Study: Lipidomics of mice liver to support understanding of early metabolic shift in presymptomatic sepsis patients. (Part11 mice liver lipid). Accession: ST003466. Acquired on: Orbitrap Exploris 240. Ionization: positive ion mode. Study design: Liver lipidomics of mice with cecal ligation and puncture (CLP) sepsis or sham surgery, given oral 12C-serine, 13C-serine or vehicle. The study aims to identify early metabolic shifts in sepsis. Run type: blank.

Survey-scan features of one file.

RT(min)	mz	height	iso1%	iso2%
13.28	759.563	8.3e5	-	-
13.28	810.597	7.8e5	-	-
13.28	830.610	7.5e5	-	-
13.28	751.556	6.9e5	-	-
13.28	792.584	6.6e5	-	-
13.28	850.626	6.2e5	-	-
13.28	767.898	5.9e5	-	-
13.28	810.721	5.8e5	-	-
13.28	762.896	5.8e5	-	-
13.28	766.235	5.8e5	96	-
13.28	790.465	5.5e5	-	-
13.28	769.234	5.5e5	131	-
13.28	783.577	5.4e5	86	-
13.28	797.712	5.3e5	-	-
13.28	817.978	5.1e5	-	-
13.28	797.965	5.1e5	-	-
13.28	843.243	5.0e5	-	-
13.28	845.244	4.9e5	-	-
13.28	756.669	4.8e5	-	-
13.28	719.535	4.8e5	-	-
13.28	863.634	4.7e5	-	-
13.28	852.626	4.7e5	-	-
13.28	844.998	4.7e5	106	-
13.28	792.138	4.6e5	-	-
13.28	835.868	4.5e5	-	-
13.28	737.214	4.5e5	-	-
13.28	904.273	4.4e5	-	-
13.28	841.742	4.3e5	-	-
13.28	927.489	4.3e5	-	-
13.28	768.566	4.2e5	-	-
13.28	774.072	4.1e5	-	-
13.28	1140.342	4.1e5	-	-
13.28	815.975	4.1e5	-	-
13.28	773.013	4.1e5	-	-
13.28	894.659	4.0e5	-	-
13.28	777.831	4.0e5	-	-
13.28	778.073	3.9e5	-	-
13.28	792.333	3.9e5	106	-
13.28	927.889	3.8e5	-	-
13.28	820.101	3.8e5	-	-
13.28	795.712	3.7e5	141	-
13.28	765.314	3.6e5	-	-
13.28	768.694	3.6e5	-	-
13.28	994.732	3.5e5	-	-
13.28	740.218	3.5e5	-	-
13.28	917.671	3.5e5	-	-
13.28	754.057	3.4e5	144	-
13.28	784.952	3.3e5	-	-
13.28	625.237	3.3e5	-	-
13.28	844.622	3.0e5	-	-
13.28	452.395	2.7e5	-	-
13.28	626.236	2.6e5	-	-
13.30	788.581	1.2e6	-	-
13.30	812.221	7.2e5	-	-
13.30	787.244	6.2e5	72	-
13.30	847.120	6.2e5	-	-
13.30	792.462	6.1e5	-	-
13.30	845.120	6.1e5	-	-
13.30	861.632	6.0e5	-	-
13.30	812.472	6.0e5	-	-
13.30	837.991	5.8e5	-	-
13.30	819.723	5.8e5	-	-
13.30	759.780	5.7e5	-	-
13.30	817.604	5.7e5	111	-
13.30	812.349	5.7e5	-	-
13.30	785.914	5.6e5	-	-
13.30	832.486	5.6e5	-	-
13.30	770.902	5.6e5	-	-
13.30	810.472	5.5e5	58	-
13.30	825.231	5.3e5	-	-
13.30	753.221	5.3e5	133	-
13.30	927.690	5.2e5	-	-
13.30	782.243	5.1e5	129	-
13.30	804.969	5.0e5	-	-
13.30	779.825	4.7e5	-	-
13.30	769.345	4.5e5	-	-
13.30	764.674	4.4e5	-	-
13.30	830.732	4.4e5	-	-
13.30	821.355	4.4e5	-	-
13.30	794.084	4.4e5	-	-
13.30	794.209	4.2e5	-	-
13.30	805.036	4.2e5	-	-
13.30	740.435	4.2e5	-	-
13.30	771.124	4.2e5	-	-
13.30	777.689	4.1e5	-	-
13.30	757.892	4.1e5	149	-
13.30	863.504	4.1e5	-	-
13.30	786.954	4.0e5	-	-
13.30	745.216	4.0e5	-	-
13.30	730.648	4.0e5	-	-
13.30	804.850	4.0e5	-	-
13.30	792.085	4.0e5	-	-
13.30	859.631	4.0e5	-	-
13.30	850.377	4.0e5	-	-
13.30	1067.790	3.9e5	-	-
13.30	824.984	3.7e5	75	-
13.30	756.058	3.6e5	-	-
13.30	766.452	3.5e5	-	-
13.30	792.209	3.5e5	-	-
13.30	870.639	3.5e5	-	-
13.30	783.077	3.5e5	-	-
13.30	939.498	3.5e5	-	-
13.30	749.998	3.5e5	-	-
13.30	843.370	3.3e5	-	-
13.30	992.738	3.2e5	-	-
13.30	904.671	3.1e5	-	-
13.30	766.940	3.0e5	-	-
13.30	832.236	3.0e5	-	-
13.30	777.789	3.0e5	-	-
13.30	927.293	3.0e5	-	-
13.30	752.999	2.6e5	156	-
13.31	777.574	8.8e5	-	-
13.31	764.569	8.1e5	43	84
13.31	798.587	8.1e5	-	-
13.31	782.465	6.5e5	-	-
13.31	772.680	6.4e5	-	-
13.31	950.704	6.1e5	-	-
13.31	795.255	6.0e5	91	-
13.31	805.095	5.9e5	-	-
13.31	814.099	5.9e5	-	-
13.31	839.618	5.8e5	55	-
13.31	795.141	5.7e5	94	-
13.31	793.583	5.7e5	73	-
13.31	784.131	5.5e5	-	-
13.31	777.458	5.3e5	-	-
13.31	823.228	5.0e5	-	-
13.31	815.850	4.9e5	-	-
13.31	805.217	4.9e5	-	-
13.31	814.223	4.8e5	-	-
13.31	746.661	4.6e5	-	-
13.31	754.670	4.5e5	-	-
13.31	766.011	4.3e5	112	-
13.31	796.585	4.3e5	111	-
13.31	789.026	4.3e5	-	-
13.31	788.913	4.3e5	-	-
13.31	774.459	4.2e5	-	-
13.31	821.480	4.1e5	-	-
13.31	733.544	4.1e5	-	-
13.31	775.686	4.1e5	183	-
13.31	877.645	4.0e5	-	-
13.31	834.488	4.0e5	-	-
13.31	950.908	4.0e5	-	-
13.31	846.872	3.9e5	-	-
13.31	848.624	3.9e5	-	-
13.31	793.803	3.9e5	-	-
13.31	839.491	3.8e5	-	-
13.31	771.345	3.8e5	-	-
13.31	938.898	3.6e5	-	-
13.31	766.817	3.6e5	-	-
13.31	1169.364	3.6e5	-	-
13.31	779.949	3.5e5	-	-
13.31	770.690	3.5e5	-	-
13.31	801.922	3.4e5	-	-
13.31	890.653	3.4e5	-	-
13.31	843.622	3.3e5	-	-
13.31	806.849	3.3e5	-	-
13.31	801.338	3.2e5	-	-
13.31	865.138	3.2e5	-	-
13.31	1155.104	2.8e5	-	-
13.31	787.358	2.7e5	-	-
13.31	1038.769	2.6e5	-	-
13.32	772.568	1.0e6	-	-
13.32	761.562	8.5e5	-	-
13.32	801.588	8.3e5	-	-
13.32	806.595	8.1e5	-	-
13.32	766.120	7.7e5	-	-
13.32	819.484	6.8e5	-	-
13.32	839.741	6.8e5	-	-
13.32	824.610	6.1e5	87	-
13.32	801.699	5.9e5	-	-
13.32	769.456	5.7e5	-	-
13.32	779.129	5.6e5	-	-
13.32	782.355	5.6e5	-	-
13.32	821.107	5.4e5	-	-
13.32	826.734	5.3e5	70	-
13.32	764.455	5.2e5	82	-
13.32	785.460	5.0e5	-	-
13.32	759.668	4.9e5	-	-
13.32	1184.125	4.8e5	-	-
13.32	746.554	4.7e5	-	-
13.32	784.021	4.3e5	-	-
13.32	962.317	4.2e5	-	-
13.32	813.974	4.2e5	84	-
13.32	951.110	4.2e5	-	-
13.32	808.472	4.1e5	-	-
13.32	754.777	4.0e5	-	-
13.32	1154.853	3.9e5	-	-
13.32	854.127	3.9e5	-	-
13.32	826.982	3.8e5	-	-
13.32	823.105	3.8e5	138	-
13.32	854.252	3.7e5	-	-
13.32	808.260	3.7e5	221	-
13.32	852.501	3.4e5	-	-
13.32	800.254	3.4e5	-	-
13.32	799.465	3.4e5	-	-
13.32	828.482	3.3e5	-	-
13.32	735.433	3.3e5	-	-
13.32	852.127	3.2e5	-	-
13.32	952.702	3.2e5	-	-
13.32	761.063	3.2e5	-	-
